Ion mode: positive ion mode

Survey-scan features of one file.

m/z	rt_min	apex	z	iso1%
581.167	3.38	1.0e1	-	-
163.104	3.38	8.1e0	-	-
112.023	3.40	1.1e1	-	-
599.162	3.41	2.3e1	-	-
158.007	3.42	2.0e1	-	-
155.005	3.44	2.7e1	-	-
186.960	3.44	2.5e1	-	-
259.114	3.45	1.2e1	-	-
111.021	3.47	2.3e1	-	-
130.008	3.47	1.1e1	-	-
102.093	3.48	2.2e1	-	-
201.016	3.48	1.3e1	-	-
100.510	3.48	1.0e1	-	-
145.932	3.48	9.1e0	-	-
115.965	3.49	8.9e0	-	-
417.255	3.49	7.8e0	-	-
102.014	3.49	7.1e0	-	-
473.266	3.50	8.1e0	-	-
112.015	3.53	1.1e1	-	-
130.159	3.53	8.1e0	-	-
111.519	3.53	6.1e0	-	-
115.969	3.54	8.0e0	-	-
436.185	3.59	3.2e1	-	-
603.132	3.60	3.3e1	-	-
608.611	3.61	3.9e1	-	-
585.136	3.61	3.1e1	-	-
597.153	3.61	2.7e1	-	-
615.159	3.61	5.7e0	-	-
102.028	3.62	6.1e0	-	-
130.161	3.63	1.0e1	-	-
185.993	3.64	1.0e1	-	-
177.062	3.65	3.0e1	-	-
727.206	3.65	2.1e1	-	-
158.007	3.65	1.9e1	-	-
111.021	3.68	2.5e1	-	-
147.045	3.69	1.3e1	-	-
117.971	3.70	6.1e0	-	-
115.965	3.70	1.0e1	-	-
655.202	3.70	9.1e0	-	-
126.956	3.70	5.1e0	-	-
128.956	3.71	2.9e1	-	-
773.216	3.71	2.8e1	1	33
110.017	3.71	1.0e1	-	-
743.207	3.72	1.8e1	-	-
112.023	3.72	9.1e0	-	-
185.984	3.73	1.4e1	-	-
112.961	3.75	7.3e0	-	-
159.972	3.75	8.4e0	-	-
128.952	3.76	2.8e1	-	-
186.959	3.76	2.1e1	-	-
409.193	3.76	1.9e1	-	-
201.013	3.76	1.6e1	-	-
102.093	3.77	2.6e1	-	-
158.004	3.77	1.8e1	-	-
265.158	3.78	3.8e1	-	-
159.118	3.79	5.2e0	-	-
607.605	3.80	4.1e1	-	-
201.008	3.80	1.2e1	-	-
112.968	3.80	8.1e0	-	-
1162.296	3.81	4.3e1	-	-
338.554	3.81	2.8e1	-	-
634.579	3.81	1.5e1	-	-
185.989	3.81	1.4e1	-	-
1795.374	3.81	1.1e1	-	-
112.019	3.81	1.2e1	-	-
339.058	3.83	9.1e0	-	-
117.941	3.83	6.5e0	-	-
728.223	3.84	1.5e1	-	-
130.005	3.84	7.2e0	-	-
1215.204	3.86	4.6e1	-	-
603.137	3.86	4.4e1	1	28
609.114	3.86	3.0e1	-	-
564.139	3.86	2.9e1	-	-
111.019	3.86	2.3e1	-	-
1216.235	3.86	1.9e1	-	-
609.605	3.86	1.7e1	-	-
584.330	3.86	3.6e1	-	-
600.611	3.86	2.7e1	-	-
618.074	3.89	3.7e1	-	-
201.016	3.89	1.3e1	-	-
1175.312	3.90	1.3e1	-	-
158.006	3.90	1.2e1	-	-
143.962	3.90	7.1e0	-	-
1229.238	3.91	1.4e1	-	-
667.082	3.92	4.6e1	-	-
627.157	3.92	3.3e1	-	-
209.157	3.92	4.1e1	-	-
1245.293	3.92	1.5e1	-	-
333.050	3.93	3.3e1	-	-
638.092	3.93	1.0e1	-	-
436.165	3.95	6.1e0	-	-
640.281	3.96	2.4e1	-	-
727.204	3.97	2.0e1	-	-
110.021	3.97	1.4e1	-	-
186.958	3.98	2.8e1	-	-
291.180	3.98	1.8e1	-	-
185.980	3.98	1.2e1	-	-
115.966	3.98	1.1e1	-	-
130.972	3.99	2.9e1	-	-
111.020	4.00	3.5e1	-	-
128.956	4.00	2.9e1	-	-
112.017	4.00	1.8e1	-	-
115.970	4.00	1.5e1	-	-
102.018	4.00	6.1e0	-	-
263.138	4.01	8.1e0	-	-
155.074	4.03	1.2e1	-	-
156.963	4.03	8.8e0	-	-
653.312	4.03	3.4e1	-	-
130.968	4.03	3.1e1	-	-
587.142	4.05	2.0e1	-	-
603.115	4.05	1.1e1	-	-
593.118	4.06	1.7e1	-	-
596.185	4.08	1.5e1	-	-
788.243	4.08	3.0e1	-	-
612.162	4.08	3.0e1	-	-
197.122	4.08	6.1e0	-	-
110.020	4.09	1.2e1	-	-
610.270	4.10	2.4e1	-	-
151.043	4.12	2.9e1	-	-
128.959	4.13	3.2e1	-	-
1067.181	4.14	1.3e1	-	-
158.005	4.14	1.9e1	-	-
604.115	4.14	8.1e0	-	-
618.568	4.15	1.7e1	-	-
114.973	4.15	8.1e0	-	-
587.137	4.16	4.6e1	-	-
664.082	4.16	4.2e1	-	-
1184.234	4.16	2.8e1	-	-
112.017	4.23	1.2e1	-	-
182.987	4.24	1.2e1	-	-
237.107	4.24	6.0e0	-	-
129.134	4.25	6.1e0	-	-
155.008	4.26	2.5e1	-	-
757.230	4.26	1.4e1	-	-
114.970	4.26	8.1e0	-	-
449.112	4.27	2.7e1	-	-
653.096	4.28	1.2e1	-	-
325.043	4.29	2.3e1	-	-
594.158	4.29	1.5e1	-	-
647.086	4.29	1.3e1	-	-
620.127	4.29	7.5e0	-	-
610.268	4.30	1.2e1	-	-
112.020	4.30	1.2e1	-	-
130.009	4.30	1.0e1	-	-
918.351	4.31	8.0e0	-	-
128.954	4.32	3.2e1	-	-
100.513	4.33	1.0e1	-	-
110.020	4.34	1.6e1	-	-
115.965	4.34	1.3e1	-	-
102.092	4.35	2.4e1	-	-
137.965	4.35	6.1e0	-	-
611.156	4.36	3.2e1	-	-
158.001	4.36	1.7e1	-	-
100.509	4.36	1.1e1	-	-
142.964	4.36	1.0e1	-	-
130.970	4.37	3.0e1	-	-
741.215	4.37	2.1e1	-	-
139.964	4.37	9.1e0	-	-
597.164	4.38	2.5e1	-	-
156.965	4.38	6.1e0	-	-
665.077	4.39	1.9e1	-	-
536.232	4.39	1.4e1	-	-
182.988	4.39	1.4e1	-	-
771.209	4.40	2.8e1	-	-
520.339	4.41	2.3e1	-	-
1072.166	4.41	5.1e0	-	-
1464.302	4.41	2.7e1	-	-
1249.356	4.41	2.2e1	-	-
1305.274	4.41	1.7e1	-	-
1466.272	4.41	1.6e1	-	-
341.054	4.41	1.5e1	-	-
484.240	4.41	1.5e1	-	-
787.892	4.41	1.2e1	-	-
724.091	4.41	1.0e1	-	-
819.195	4.42	4.5e1	-	-
791.220	4.42	3.3e1	-	-
678.585	4.42	1.5e1	-	-
579.179	4.44	4.6e1	-	-
159.968	4.46	1.1e1	-	-
110.019	4.47	1.2e1	-	-
114.076	4.47	9.1e0	-	-
737.075	4.47	1.9e1	-	-
737.427	4.47	1.6e1	-	-
736.758	4.47	1.3e1	-	-
139.969	4.47	1.0e1	-	-
611.172	4.48	2.2e1	-	-
771.214	4.50	3.0e1	-	-
611.158	4.50	2.4e1	-	-
496.220	4.50	1.7e1	-	-
463.102	4.51	6.1e0	-	-
597.169	4.52	1.5e1	-	-
626.190	4.53	4.1e1	-	-
577.171	4.53	1.5e1	-	-
185.992	4.53	1.3e1	-	-
115.967	4.53	1.2e1	-	-
100.509	4.53	1.1e1	-	-
112.018	4.56	1.5e1	-	-
756.324	4.57	1.2e1	-	-
609.194	4.58	2.4e1	-	-
114.973	4.59	1.4e1	-	-
